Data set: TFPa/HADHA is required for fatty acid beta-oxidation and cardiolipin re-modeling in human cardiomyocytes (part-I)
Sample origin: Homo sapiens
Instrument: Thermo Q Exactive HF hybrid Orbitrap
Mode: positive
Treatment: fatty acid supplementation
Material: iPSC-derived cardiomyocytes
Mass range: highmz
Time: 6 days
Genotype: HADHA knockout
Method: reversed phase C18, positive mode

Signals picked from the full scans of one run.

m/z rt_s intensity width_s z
1236.9644 350 8.5e5 3 1
1378.0644 351 6.3e5 3 1
1426.0611 352 1.1e6 3 1
1494.0908 352 8.4e5 3 1
1404.0794 352 6.4e6 3 1
1472.1053 353 4.5e6 4 1
1461.1735 353 1.9e6 3 1
1476.0737 353 1.6e6 4 1
1544.1132 353 1.0e6 6 1
1582.1786 353 6.6e5 3 1
1529.1981 353 5.7e5 3 1
1504.1107 354 3.7e7 3 1
1454.0947 354 2.2e7 3 1
1522.1194 354 9.0e6 3 1
1564.1663 354 5.9e6 3 1
1511.1896 354 5.6e6 4 1
1590.1833 354 2.5e6 3 1
1430.0939 354 2.4e6 3 1
1537.2082 354 1.5e6 3 1
1498.1241 354 9.9e5 5 1
1594.1361 354 8.7e5 4 1
1534.1644 354 8.2e5 5 1
1492.1042 354 7.4e5 2 1
1484.1192 354 7.3e5 4 1
1355.8763 354 7.2e5 4 1
1550.1453 354 6.7e5 2 -
1487.1966 354 6.5e5 4 1
1571.2413 354 4.5e5 3 1
1526.0874 355 2.0e6 4 1
1377.8582 355 5.6e5 6 1
1464.1344 356 1.4e6 4 1
1514.1510 356 1.5e7 3 1
1480.1100 356 1.0e7 4 1
1530.1234 356 7.9e6 3 1
1548.1375 356 1.5e6 6 1
1574.2091 356 1.3e6 2 1
1556.1372 356 8.3e5 4 1
1518.1487 356 7.4e5 2 -
1521.2269 357 1.2e6 3 1
1502.0876 357 7.8e5 5 1
1600.2224 357 6.2e5 3 1
1552.1021 357 6.1e5 3 1
1547.2426 357 5.6e5 3 1
1529.0964 357 5.0e5 5 -
1524.1970 357 6.8e6 3 1
1540.1662 357 6.7e6 3 1
1490.1525 357 4.2e6 3 1
1536.1312 357 2.2e6 4 1
1560.1955 357 4.9e5 3 -
1467.1541 357 4.9e5 4 -
1562.1444 358 1.4e6 3 1
1512.1311 358 1.1e6 3 1
1546.1734 358 5.8e5 3 -
1550.2122 358 7.8e6 4 1
1580.1526 358 5.2e5 3 -
1588.1591 358 4.4e5 3 1
1573.1661 359 7.8e5 3 1
1572.1949 359 1.1e6 3 -
1574.2645 359 6.4e5 3 -
1600.2828 361 1.8e6 4 1
1584.2237 361 1.7e6 3 -
1538.1450 361 1.5e6 7 1
1573.2688 361 6.9e5 6 -
1621.2625 361 5.2e5 4 1
1587.7160 361 5.0e5 3 2
1204.4039 361 9.4e5 3 2
1598.7125 361 6.6e5 3 1
1628.1624 361 4.5e5 5 1
1576.2271 362 3.5e7 4 1
1598.2080 362 4.7e6 4 1
1517.1695 362 3.2e6 8 1
1543.1880 362 1.2e6 4 1
1568.1971 362 8.0e5 6 1
1624.2259 362 5.8e5 3 1
1602.2406 362 5.1e6 3 1
1610.2444 362 6.2e5 3 1
1606.1730 363 1.4e6 5 1
1584.1946 363 4.3e6 4 1
1498.1215 363 1.1e6 4 1
1558.1801 364 9.4e6 3 1
1580.1561 364 3.2e6 3 1
1522.1153 364 4.7e5 4 1
1566.1480 364 4.2e6 3 1
1593.1736 364 7.6e5 4 1
1614.1603 364 5.2e5 5 1
1610.2152 364 5.2e5 2 -
1540.1329 365 9.1e6 3 1
1588.1301 365 1.6e6 4 1
1562.1118 365 3.1e6 4 1
1524.1361 365 9.1e5 5 1
1584.0934 366 6.4e5 4 1
1490.1171 367 1.9e6 2 1
1512.0989 367 1.1e6 3 1
1440.1013 368 5.4e5 4 1
1205.0404 369 5.4e5 3 1
1231.0553 370 1.4e6 3 1
1466.1163 370 7.4e5 3 1
1474.1209 370 5.3e5 3 1
1359.8492 371 2.1e7 4 1
1333.8333 372 7.8e6 4 1
1337.8669 372 6.4e6 4 1
1311.8511 372 2.9e6 4 1
1542.1881 372 5.4e5 2 1
1534.1809 372 5.2e5 3 -
1545.1024 372 4.8e5 6 -
1568.1993 372 4.7e5 3 1
1500.1365 372 1.3e7 4 1
1492.1318 372 1.1e7 3 1
1508.1410 372 4.1e6 4 1
1514.1126 372 3.4e6 5 1
1522.1173 372 2.7e6 5 1
1530.1254 372 8.5e5 5 1
1536.0904 372 5.5e5 5 1
1518.1438 373 1.3e6 4 1
1540.1285 374 6.3e5 4 1
1526.1512 375 2.2e6 4 1
1534.1618 375 9.2e5 3 1
1548.1342 375 6.9e5 3 1
1544.0919 375 5.3e5 6 -
1265.8490 380 9.3e5 4 1
1287.8307 380 9.0e5 4 1
1560.1753 382 7.3e5 3 1
1582.1558 382 4.5e5 4 1
1534.1596 382 9.9e5 3 1
1556.1402 382 6.0e5 3 -
1557.1445 383 6.0e5 3 -
1587.2177 391 7.3e5 3 1
1543.2519 392 4.0e6 3 1
1565.2345 392 2.4e6 4 1
1460.1430 392 6.6e5 4 1
1626.3621 392 1.2e7 3 1
1648.3442 392 3.1e6 5 1
1611.2770 392 2.0e6 4 1
1634.2617 392 1.4e6 5 1
1242.0049 392 8.0e5 5 2
1528.1694 392 8.0e5 3 1
1517.2361 392 7.4e5 4 1
1539.2196 392 5.0e5 5 1
1600.3477 394 7.7e6 4 1
1633.2576 394 1.3e6 5 -
1228.9976 394 9.3e5 4 2
1585.2645 394 7.1e5 4 1
1635.8444 394 5.9e5 4 1
1628.7962 394 5.1e5 4 1
1570.2744 394 5.1e5 5 1
1574.3339 394 1.4e6 3 1
1622.3312 395 2.3e6 4 1
1604.3198 395 4.7e5 2 -
1608.2446 395 4.4e5 2 1
1212.0377 407 1.3e6 3 1
1262.0521 407 9.2e5 3 1
1361.8673 410 2.2e6 4 1
1339.8856 410 1.0e6 4 1
1237.1024 411 8.5e5 3 1
1264.0596 411 4.8e5 7 1
1318.2371 449 2.6e6 3 1
1292.2216 450 1.6e6 3 1
1419.9324 528 5.4e5 8 1
1414.9763 528 5.4e5 7 1
1397.9496 528 5.8e5 8 1
1467.9249 530 1.6e6 3 1
1489.9102 530 1.1e6 5 1
1491.9131 530 5.0e5 5 1
1440.9913 531 6.2e6 5 1
1423.9644 531 6.1e6 6 1
1445.9458 531 4.0e6 7 1
1491.0040 531 1.2e6 6 1
1496.9583 531 9.6e5 10 -
1467.0067 533 3.4e7 4 1
1449.9807 533 3.4e7 4 1
1471.9601 533 2.6e7 5 1
1495.9490 533 2.2e6 8 -
1487.9311 533 6.5e5 5 1
1448.9571 533 6.2e5 7 -
1494.9439 535 4.3e6 7 -
1494.4437 535 1.3e6 7 1
1493.9400 536 3.9e6 8 -
1515.9250 536 2.1e6 8 1
1516.4269 536 8.9e5 5 2
1504.9326 536 7.1e5 7 2
1573.8840 536 5.6e5 4 1
1493.0226 539 2.9e6 3 1
1475.9942 539 2.8e6 3 1
1497.9763 539 2.1e6 5 1
1519.9576 539 9.5e5 6 1
1541.9426 541 5.5e5 6 1
1469.9404 549 7.8e5 3 1
1492.9265 549 5.5e5 4 -
1491.9276 550 5.7e5 5 -
1399.9649 550 4.4e5 8 -
1425.9798 552 3.4e6 6 1
1447.9618 552 2.5e6 6 1
1443.0072 552 3.2e6 6 1
1469.0224 553 2.2e7 5 1
1451.9962 553 2.2e7 5 -
1473.9759 553 1.5e7 5 -
1475.9837 553 7.2e6 6 1
1495.9542 553 3.1e6 6 1
1518.9421 553 1.5e6 9 -
1456.0080 553 8.5e5 5 1
